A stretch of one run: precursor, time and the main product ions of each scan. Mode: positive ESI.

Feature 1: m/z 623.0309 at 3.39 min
623.0325 | 100;
540.0068 | 100;
477.9895 | 64;
393.9704 | 60;
475.9946 | 46;
558.0168 | 40;
331.9542 | 39;
455.9890 | 39;
415.9730 | 34;
413.9762 | 33

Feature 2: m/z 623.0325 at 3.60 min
623.0326 | 100;
540.0071 | 73;
477.9911 | 40;
393.9703 | 37;
475.9939 | 31;
558.0175 | 30;
455.9876 | 28;
331.9543 | 23;
413.9782 | 19;
351.9605 | 19

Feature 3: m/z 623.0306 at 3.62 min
623.0330 | 100;
540.0063 | 75;
477.9904 | 43;
393.9702 | 38;
475.9940 | 34;
558.0163 | 33;
455.9884 | 29;
331.9531 | 26;
415.9707 | 22;
413.9785 | 22

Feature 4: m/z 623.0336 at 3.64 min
623.0314 | 100;
540.0068 | 69;
393.9710 | 41;
477.9888 | 39;
475.9946 | 31;
558.0173 | 27;
331.9549 | 26;
455.9884 | 22;
413.9773 | 21;
289.9436 | 20

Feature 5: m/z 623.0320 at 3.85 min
623.0321 | 100;
540.0074 | 81;
393.9712 | 43;
477.9908 | 42;
475.9931 | 35;
413.9781 | 29;
558.0182 | 29;
455.9879 | 28;
331.9540 | 27;
415.9733 | 22

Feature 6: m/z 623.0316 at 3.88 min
623.0317 | 100;
540.0069 | 75;
393.9701 | 44;
477.9895 | 42;
558.0159 | 32;
475.9940 | 31;
413.9767 | 29;
455.9891 | 27;
331.9541 | 25;
415.9723 | 20

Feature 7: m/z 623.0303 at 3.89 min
623.0306 | 100;
540.0058 | 72;
477.9895 | 40;
393.9705 | 35;
475.9958 | 32;
413.9761 | 30;
558.0175 | 29;
331.9546 | 25;
455.9886 | 21;
415.9708 | 21

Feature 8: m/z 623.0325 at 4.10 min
623.0325 | 100;
540.0073 | 74;
393.9707 | 47;
477.9904 | 46;
475.9941 | 33;
331.9534 | 32;
558.0184 | 27;
455.9877 | 26;
413.9768 | 23;
351.9604 | 22

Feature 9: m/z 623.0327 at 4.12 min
623.0327 | 100;
540.0068 | 78;
477.9894 | 38;
393.9706 | 36;
475.9929 | 31;
455.9885 | 29;
558.0167 | 25;
331.9543 | 22;
413.9778 | 20;
415.9726 | 19

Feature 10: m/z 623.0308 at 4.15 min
623.0321 | 100;
540.0068 | 73;
393.9712 | 39;
477.9901 | 37;
558.0193 | 30;
475.9953 | 28;
455.9878 | 28;
331.9545 | 27;
413.9773 | 26;
415.9735 | 22

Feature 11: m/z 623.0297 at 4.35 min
623.0313 | 100;
540.0057 | 75;
477.9890 | 50;
393.9701 | 44;
475.9937 | 35;
558.0167 | 32;
455.9866 | 28;
413.9781 | 27;
331.9527 | 24;
415.9730 | 21

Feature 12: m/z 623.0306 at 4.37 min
623.0317 | 100;
540.0074 | 75;
393.9705 | 47;
477.9895 | 40;
331.9539 | 36;
455.9875 | 30;
475.9945 | 29;
558.0185 | 29;
415.9742 | 26;
413.9758 | 23

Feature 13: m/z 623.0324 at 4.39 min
623.0308 | 100;
540.0071 | 73;
393.9709 | 47;
477.9887 | 42;
475.9954 | 31;
558.0160 | 28;
331.9536 | 26;
455.9886 | 25;
413.9778 | 22;
351.9604 | 19

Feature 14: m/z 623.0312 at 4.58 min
623.0306 | 100;
540.0054 | 75;
477.9887 | 41;
393.9698 | 39;
475.9943 | 36;
558.0146 | 29;
331.9543 | 26;
455.9889 | 25;
415.9739 | 23;
413.9767 | 20

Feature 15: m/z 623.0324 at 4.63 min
623.0316 | 100;
540.0074 | 74;
477.9897 | 40;
393.9727 | 37;
475.9928 | 31;
455.9883 | 30;
558.0149 | 27;
331.9533 | 23;
415.9733 | 23;
413.9773 | 23

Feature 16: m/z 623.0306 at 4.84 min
623.0311 | 100;
540.0073 | 89;
477.9899 | 55;
393.9703 | 51;
558.0161 | 33;
475.9937 | 29;
455.9874 | 28;
413.9780 | 24;
331.9527 | 24;
351.9594 | 22

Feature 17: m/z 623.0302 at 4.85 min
623.0309 | 100;
540.0063 | 72;
477.9892 | 36;
393.9698 | 31;
475.9941 | 29;
455.9870 | 28;
558.0167 | 27;
331.9533 | 23;
413.9765 | 21;
351.9598 | 20

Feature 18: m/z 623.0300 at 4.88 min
623.0305 | 100;
540.0067 | 64;
477.9888 | 38;
393.9705 | 38;
413.9770 | 29;
475.9934 | 25;
558.0162 | 24;
331.9520 | 24;
455.9865 | 22;
351.9604 | 17

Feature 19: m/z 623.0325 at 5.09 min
623.0319 | 100;
540.0064 | 70;
393.9716 | 38;
477.9893 | 35;
455.9900 | 29;
475.9938 | 26;
558.0176 | 26;
331.9536 | 23;
415.9719 | 21;
413.9773 | 20

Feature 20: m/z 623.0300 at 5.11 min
623.0303 | 100;
540.0056 | 59;
393.9707 | 35;
477.9892 | 35;
475.9920 | 25;
558.0168 | 23;
455.9873 | 22;
413.9765 | 22;
331.9531 | 20;
351.9578 | 20

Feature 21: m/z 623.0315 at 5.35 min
623.0313 | 100;
540.0076 | 69;
477.9884 | 41;
393.9696 | 39;
558.0176 | 30;
455.9868 | 28;
475.9936 | 28;
415.9727 | 25;
331.9533 | 22;
413.9764 | 20

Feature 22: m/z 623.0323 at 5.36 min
623.0322 | 100;
540.0056 | 74;
393.9716 | 44;
477.9897 | 41;
413.9771 | 28;
455.9895 | 27;
475.9955 | 27;
415.9725 | 26;
558.0187 | 26;
331.9524 | 25

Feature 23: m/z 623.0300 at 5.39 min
623.0315 | 100;
540.0056 | 82;
393.9709 | 51;
477.9898 | 48;
558.0176 | 33;
475.9948 | 32;
455.9877 | 30;
331.9543 | 25;
415.9745 | 25;
413.9770 | 23

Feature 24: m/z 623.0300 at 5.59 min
623.0307 | 100;
540.0056 | 81;
477.9888 | 45;
393.9702 | 41;
413.9772 | 31;
475.9930 | 31;
455.9873 | 31;
331.9537 | 30;
558.0164 | 27;
415.9704 | 21

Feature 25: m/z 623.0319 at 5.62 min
623.0314 | 100;
540.0065 | 87;
393.9697 | 41;
477.9903 | 37;
455.9874 | 34;
475.9948 | 32;
558.0179 | 31;
413.9754 | 29;
331.9531 | 28;
415.9741 | 23

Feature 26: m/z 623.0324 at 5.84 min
623.0306 | 100;
540.0064 | 77;
477.9898 | 39;
393.9695 | 37;
558.0143 | 29;
475.9936 | 29;
455.9857 | 28;
351.9604 | 23;
413.9777 | 21;
331.9538 | 19

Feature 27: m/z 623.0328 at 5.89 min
623.0308 | 100;
540.0065 | 84;
477.9881 | 47;
393.9706 | 42;
475.9940 | 36;
455.9877 | 35;
558.0161 | 32;
413.9768 | 29;
331.9541 | 27;
289.9422 | 20

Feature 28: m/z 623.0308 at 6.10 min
623.0316 | 100;
540.0064 | 66;
477.9908 | 39;
393.9713 | 30;
331.9530 | 28;
475.9943 | 27;
455.9865 | 24;
558.0183 | 22;
413.9756 | 21;
351.9609 | 21

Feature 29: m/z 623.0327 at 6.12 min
623.0312 | 100;
540.0062 | 76;
393.9709 | 50;
477.9891 | 47;
455.9849 | 35;
558.0171 | 32;
475.9945 | 32;
413.9770 | 28;
331.9539 | 25;
351.9595 | 23

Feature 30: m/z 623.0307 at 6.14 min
623.0321 | 100;
540.0058 | 72;
477.9913 | 48;
393.9702 | 37;
475.9933 | 36;
455.9887 | 34;
331.9544 | 29;
558.0166 | 29;
413.9775 | 28;
415.9724 | 24

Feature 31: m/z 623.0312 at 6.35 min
623.0304 | 100;
540.0052 | 71;
477.9892 | 43;
393.9713 | 37;
475.9943 | 27;
558.0164 | 25;
455.9845 | 23;
331.9550 | 22;
415.9716 | 20;
413.9764 | 20

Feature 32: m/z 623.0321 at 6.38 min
623.0312 | 100;
540.0061 | 81;
477.9910 | 48;
393.9694 | 37;
475.9933 | 33;
455.9870 | 32;
413.9784 | 25;
331.9539 | 23;
289.9405 | 21;
558.0173 | 21

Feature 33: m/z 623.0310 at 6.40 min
623.0317 | 100;
540.0060 | 69;
393.9709 | 44;
477.9896 | 43;
475.9943 | 28;
455.9879 | 27;
558.0162 | 27;
413.9766 | 23;
331.9534 | 22;
415.9720 | 18

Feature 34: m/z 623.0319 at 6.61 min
623.0315 | 100;
540.0076 | 73;
477.9907 | 50;
393.9708 | 42;
331.9543 | 32;
413.9750 | 29;
475.9923 | 29;
558.0172 | 28;
455.9870 | 23;
415.9733 | 22

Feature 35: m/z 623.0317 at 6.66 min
623.0311 | 100;
540.0056 | 82;
477.9899 | 46;
393.9689 | 42;
413.9774 | 38;
331.9550 | 35;
558.0179 | 34;
475.9951 | 30;
455.9887 | 29;
415.9715 | 26

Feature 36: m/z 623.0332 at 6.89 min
623.0305 | 100;
540.0063 | 63;
477.9902 | 32;
393.9694 | 30;
475.9942 | 28;
331.9551 | 27;
455.9875 | 25;
413.9755 | 24;
558.0167 | 23;
351.9604 | 17

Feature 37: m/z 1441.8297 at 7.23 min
1441.8301 | 100;
1435.8258 | 10;
1436.1613 | 8;
136.0754 | 7;
120.0801 | 6

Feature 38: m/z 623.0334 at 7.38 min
623.0308 | 100;
540.0062 | 75;
477.9888 | 34;
393.9687 | 30;
475.9949 | 29;
558.0156 | 29;
413.9767 | 23;
331.9547 | 22;
455.9863 | 22;
351.9587 | 18

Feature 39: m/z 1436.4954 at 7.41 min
1436.4969 | 100;
136.0757 | 7;
233.1275 | 4;
297.1075 | 4

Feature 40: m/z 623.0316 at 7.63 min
623.0310 | 100;
540.0068 | 92;
393.9702 | 42;
477.9893 | 40;
558.0178 | 33;
475.9941 | 33;
455.9863 | 32;
331.9547 | 21;
413.9774 | 20;
289.9409 | 20

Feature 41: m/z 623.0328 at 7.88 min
623.0309 | 100;
540.0064 | 70;
477.9890 | 39;
393.9686 | 36;
455.9883 | 33;
475.9926 | 30;
331.9539 | 25;
289.9426 | 23;
413.9774 | 22;
351.9615 | 19

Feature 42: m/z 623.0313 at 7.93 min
623.0320 | 100;
540.0062 | 65;
477.9881 | 45;
393.9707 | 34;
475.9931 | 33;
558.0170 | 26;
413.9770 | 23;
455.9867 | 22;
331.9545 | 21;
415.9725 | 21

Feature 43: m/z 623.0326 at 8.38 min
623.0307 | 100;
540.0054 | 81;
477.9882 | 41;
393.9698 | 40;
475.9945 | 30;
455.9886 | 27;
413.9776 | 26;
558.0168 | 24;
415.9740 | 20;
331.9542 | 19

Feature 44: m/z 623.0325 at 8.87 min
623.0314 | 100;
540.0046 | 65;
477.9890 | 38;
393.9709 | 32;
475.9946 | 27;
558.0173 | 24;
413.9749 | 22;
455.9869 | 21;
415.9733 | 20;
331.9522 | 18

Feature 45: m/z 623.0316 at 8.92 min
623.0298 | 100;
540.0065 | 69;
477.9916 | 42;
393.9712 | 36;
331.9545 | 33;
475.9934 | 33;
415.9733 | 31;
558.0179 | 30;
455.9893 | 27;
413.9768 | 21

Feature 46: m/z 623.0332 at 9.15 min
623.0319 | 100;
540.0055 | 74;
477.9903 | 42;
393.9698 | 36;
475.9946 | 30;
558.0175 | 29;
331.9542 | 26;
413.9765 | 23;
455.9875 | 22;
415.9722 | 21

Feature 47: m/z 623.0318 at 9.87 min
623.0298 | 100;
540.0061 | 72;
477.9885 | 40;
393.9705 | 39;
455.9877 | 31;
475.9927 | 29;
331.9532 | 27;
558.0184 | 23;
413.9762 | 23;
415.9706 | 21

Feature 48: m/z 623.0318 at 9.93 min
623.0307 | 100;
540.0068 | 76;
477.9897 | 45;
393.9695 | 44;
475.9932 | 30;
455.9883 | 26;
413.9767 | 25;
558.0134 | 24;
415.9712 | 22;
331.9546 | 21

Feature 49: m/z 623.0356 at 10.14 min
623.0318 | 100;
540.0059 | 71;
477.9881 | 37;
393.9700 | 36;
558.0179 | 33;
475.9931 | 26;
413.9766 | 22;
455.9829 | 22;
351.9608 | 21;
289.9434 | 19

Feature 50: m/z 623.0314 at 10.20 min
623.0292 | 100;
540.0073 | 75;
477.9879 | 46;
393.9688 | 45;
475.9923 | 40;
455.9862 | 29;
331.9554 | 28;
558.0157 | 28;
351.9597 | 25;
415.9721 | 23

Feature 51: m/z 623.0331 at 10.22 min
623.0300 | 100;
540.0068 | 87;
477.9888 | 52;
393.9692 | 36;
558.0152 | 31;
455.9892 | 28;
331.9532 | 26;
475.9915 | 26;
413.9769 | 25;
289.9433 | 22

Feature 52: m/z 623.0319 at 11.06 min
623.0308 | 100;
540.0063 | 67;
477.9902 | 38;
393.9723 | 35;
558.0172 | 31;
475.9938 | 29;
455.9883 | 25;
413.9765 | 23;
331.9532 | 20;
415.9736 | 17

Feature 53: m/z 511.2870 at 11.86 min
511.2867 | 100;
104.1072 | 26;
132.1016 | 6;
337.2733 | 5

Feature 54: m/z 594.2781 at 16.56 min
594.2781 | 100;
533.2537 | 59;
534.2580 | 26;
460.2245 | 12;
461.2332 | 9;
505.2232 | 9;
592.2652 | 7;
184.0722 | 6

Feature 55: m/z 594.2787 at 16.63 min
594.2780 | 100;
533.2543 | 53;
534.2568 | 22;
592.2578 | 15;
461.2321 | 14;
460.2268 | 12

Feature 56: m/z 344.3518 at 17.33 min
344.3516 | 100;
74.0602 | 29

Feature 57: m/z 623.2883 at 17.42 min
623.2866 | 100;
545.2551 | 34;
540.0059 | 19;
477.9892 | 13;
573.2493 | 13;
475.9958 | 11;
546.2576 | 11;
393.9698 | 10;
558.0170 | 9;
184.0722 | 9

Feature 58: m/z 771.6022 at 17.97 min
184.0733 | 100;
769.5922 | 11;
185.0765 | 11;
768.5884 | 10;
86.0967 | 5;
125.0000 | 4

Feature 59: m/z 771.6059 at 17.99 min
184.0731 | 100;
769.5910 | 12;
185.0763 | 12;
768.5869 | 10;
86.0967 | 5;
124.9996 | 4

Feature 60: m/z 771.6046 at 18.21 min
184.0732 | 100;
185.0764 | 12;
769.5912 | 11;
768.5864 | 10;
86.0968 | 5;
124.9998 | 4

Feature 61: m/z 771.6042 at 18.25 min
184.0732 | 100;
185.0764 | 12;
769.5906 | 12;
768.5866 | 11;
86.0968 | 5;
124.9999 | 4

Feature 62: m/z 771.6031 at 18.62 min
184.0732 | 100;
185.0763 | 12;
769.5912 | 11;
768.5867 | 10;
86.0968 | 5;
125.0000 | 4

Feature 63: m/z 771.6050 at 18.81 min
184.0731 | 100;
185.0764 | 11;
769.5906 | 11;
768.5859 | 10;
86.0966 | 4

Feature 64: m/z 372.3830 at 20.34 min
372.3826 | 100;
74.0600 | 22

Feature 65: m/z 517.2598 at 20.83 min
517.2593 | 100;
488.2207 | 10

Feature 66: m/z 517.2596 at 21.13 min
517.2587 | 100;
488.2224 | 13

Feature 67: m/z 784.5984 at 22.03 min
184.0731 | 100;
784.6001 | 22;
185.0762 | 7;
236.1503 | 6;
86.0966 | 5

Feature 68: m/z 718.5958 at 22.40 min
718.5964 | 100;
460.3998 | 81;
461.4033 | 20;
184.0734 | 9;
162.1119 | 6;
144.1015 | 6

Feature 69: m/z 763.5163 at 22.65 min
184.0732 | 100;
101.0711 | 78;
761.6108 | 9;
760.6089 | 8;
236.1497 | 6;
125.0000 | 4

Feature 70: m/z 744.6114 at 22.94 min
184.0728 | 100;
744.6101 | 40;
460.3990 | 39;
461.4037 | 9;
742.5714 | 6;
86.0965 | 5;
185.0767 | 5

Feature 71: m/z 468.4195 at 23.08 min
468.4181 | 100;
83.0855 | 19;
97.1015 | 17;
81.0698 | 8

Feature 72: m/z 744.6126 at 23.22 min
460.3989 | 100;
744.6113 | 73;
184.0727 | 37;
461.4022 | 26;
162.1121 | 6;
144.1015 | 6

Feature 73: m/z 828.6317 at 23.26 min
828.6315 | 100;
104.1070 | 65;
184.0736 | 38;
132.1018 | 18;
105.1094 | 6

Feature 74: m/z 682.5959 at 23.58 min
682.5969 | 100;
85.0286 | 78;
144.1015 | 10;
339.2512 | 6;
95.0858 | 4;
86.0325 | 4

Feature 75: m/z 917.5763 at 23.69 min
917.5764 | 100;
639.2814 | 21;
621.2704 | 15;
551.2667 | 14;
552.2727 | 12;
579.2617 | 12;
640.2845 | 8;
607.2548 | 7;
580.2651 | 6;
565.2468 | 5

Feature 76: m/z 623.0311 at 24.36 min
623.0294 | 100;
540.0061 | 73;
477.9883 | 52;
393.9712 | 38;
558.0167 | 33;
455.9892 | 32;
413.9776 | 32;
331.9540 | 28;
475.9936 | 26;
415.9713 | 21

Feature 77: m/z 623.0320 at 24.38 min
623.0306 | 100;
540.0070 | 65;
393.9706 | 39;
477.9890 | 34;
475.9949 | 24;
351.9578 | 20;
413.9781 | 20;
455.9865 | 20;
331.9539 | 20;
558.0206 | 19

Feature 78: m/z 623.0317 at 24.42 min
623.0303 | 100;
540.0062 | 86;
393.9710 | 49;
477.9896 | 40;
475.9937 | 32;
558.0167 | 32;
455.9872 | 30;
331.9538 | 25;
415.9736 | 24;
351.9604 | 22

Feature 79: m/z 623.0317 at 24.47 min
623.0313 | 100;
540.0071 | 76;
393.9722 | 38;
477.9907 | 37;
475.9948 | 30;
455.9875 | 30;
558.0178 | 30;
331.9536 | 28;
413.9762 | 23;
289.9431 | 20

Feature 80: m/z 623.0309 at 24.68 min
623.0302 | 100;
540.0072 | 78;
393.9700 | 46;
477.9885 | 39;
475.9934 | 38;
413.9762 | 32;
558.0162 | 30;
455.9865 | 26;
331.9538 | 24;
351.9604 | 19

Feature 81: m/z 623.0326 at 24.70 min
623.0308 | 100;
540.0066 | 66;
477.9910 | 36;
393.9698 | 35;
475.9940 | 29;
558.0150 | 26;
455.9880 | 25;
331.9537 | 23;
351.9590 | 19;
413.9760 | 18

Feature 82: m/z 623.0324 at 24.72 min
623.0316 | 100;
540.0061 | 66;
393.9709 | 43;
477.9890 | 31;
455.9877 | 25;
475.9928 | 25;
413.9763 | 24;
331.9545 | 22;
558.0164 | 21;
351.9589 | 18

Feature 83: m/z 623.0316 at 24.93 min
623.0297 | 100;
540.0060 | 68;
477.9894 | 35;
393.9711 | 31;
475.9948 | 30;
331.9540 | 29;
455.9880 | 25;
413.9745 | 23;
558.0181 | 22;
415.9722 | 16

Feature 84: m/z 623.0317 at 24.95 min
623.0319 | 100;
540.0072 | 75;
477.9909 | 46;
393.9714 | 40;
475.9941 | 33;
558.0170 | 32;
455.9895 | 31;
331.9541 | 27;
413.9767 | 25;
415.9734 | 24

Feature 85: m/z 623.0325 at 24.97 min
623.0330 | 100;
540.0075 | 77;
393.9705 | 44;
477.9892 | 41;
475.9958 | 31;
455.9893 | 30;
331.9545 | 29;
558.0162 | 28;
413.9772 | 24;
351.9587 | 21

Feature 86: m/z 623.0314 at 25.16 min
623.0324 | 100;
540.0082 | 91;
393.9688 | 47;
477.9917 | 44;
455.9882 | 31;
558.0187 | 31;
475.9938 | 29;
331.9545 | 27;
413.9760 | 25;
415.9720 | 22

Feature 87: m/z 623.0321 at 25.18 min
623.0311 | 100;
540.0079 | 59;
477.9888 | 40;
393.9706 | 37;
558.0165 | 31;
475.9925 | 30;
331.9543 | 22;
455.9868 | 22;
351.9614 | 18;
415.9727 | 17

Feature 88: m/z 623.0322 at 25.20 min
623.0308 | 100;
540.0065 | 59;
477.9890 | 47;
475.9937 | 35;
413.9788 | 33;
455.9881 | 30;
331.9511 | 26;
558.0134 | 25;
393.9714 | 23;
289.9446 | 18

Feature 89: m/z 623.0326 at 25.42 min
623.0303 | 100;
540.0056 | 85;
477.9901 | 42;
393.9706 | 40;
558.0165 | 32;
475.9928 | 31;
413.9769 | 30;
455.9879 | 29;
331.9544 | 24;
289.9423 | 16

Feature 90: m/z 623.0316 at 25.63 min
623.0288 | 100;
540.0078 | 68;
477.9893 | 40;
393.9704 | 38;
455.9858 | 31;
331.9533 | 29;
475.9921 | 26;
558.0161 | 25;
413.9750 | 22

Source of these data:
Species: Orbicella faveolata
MS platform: impact II
Preparation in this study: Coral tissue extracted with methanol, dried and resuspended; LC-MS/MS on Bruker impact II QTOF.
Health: SCTLD present
Time: Winter
Treatment: amoxicillin
Setting: Sand
Material: coral tissue extract
Study: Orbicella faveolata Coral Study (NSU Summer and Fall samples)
